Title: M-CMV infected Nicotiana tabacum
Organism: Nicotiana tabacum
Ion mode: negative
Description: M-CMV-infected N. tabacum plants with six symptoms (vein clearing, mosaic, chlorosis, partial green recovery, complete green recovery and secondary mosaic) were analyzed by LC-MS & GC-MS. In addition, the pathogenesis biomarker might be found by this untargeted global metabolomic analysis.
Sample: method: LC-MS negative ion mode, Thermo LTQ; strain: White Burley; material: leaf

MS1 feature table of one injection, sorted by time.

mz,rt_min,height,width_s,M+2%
906.2,6.17,2.1e3,3,-
535.5,6.17,1.9e3,2,-
677.7,6.17,1.9e3,6,-
810.8,6.17,1.6e3,6,-
552.8,6.17,1.5e3,5,-
754.7,6.17,1.3e3,4,-
704.7,6.17,9.9e2,5,-
354.6,6.18,5.2e3,6,-
640.4,6.18,3.0e3,7,-
711.6,6.18,2.5e3,4,-
681.1,6.18,2.3e3,4,-
730.9,6.18,2.3e3,6,-
763.7,6.18,1.9e3,5,-
541.5,6.18,1.8e3,4,-
781.7,6.18,1.4e3,9,-
686.2,6.18,1.4e3,7,-
579.6,6.18,1.3e3,8,-
980.4,6.18,7.8e2,4,-
858.5,6.18,3.6e3,8,-
642.0,6.18,3.5e3,6,-
656.6,6.18,3.3e3,4,-
882.8,6.18,2.5e3,4,-
686.9,6.18,2.0e3,8,-
489.6,6.18,1.8e3,11,-
154.2,6.18,1.7e3,6,-
198.1,6.18,1.5e3,2,-
902.2,6.18,1.4e3,2,-
235.2,6.18,1.2e3,13,-
637.8,6.19,4.7e3,4,-
805.4,6.19,4.3e3,6,-
806.4,6.19,4.2e3,4,-
595.6,6.19,4.1e3,5,-
696.6,6.19,3.8e3,2,-
689.1,6.19,3.3e3,4,-
591.7,6.19,3.0e3,5,-
683.8,6.19,2.6e3,6,-
909.6,6.19,2.6e3,6,-
624.9,6.19,2.2e3,4,-
341.5,6.19,2.1e3,7,-
565.7,6.19,1.9e3,11,-
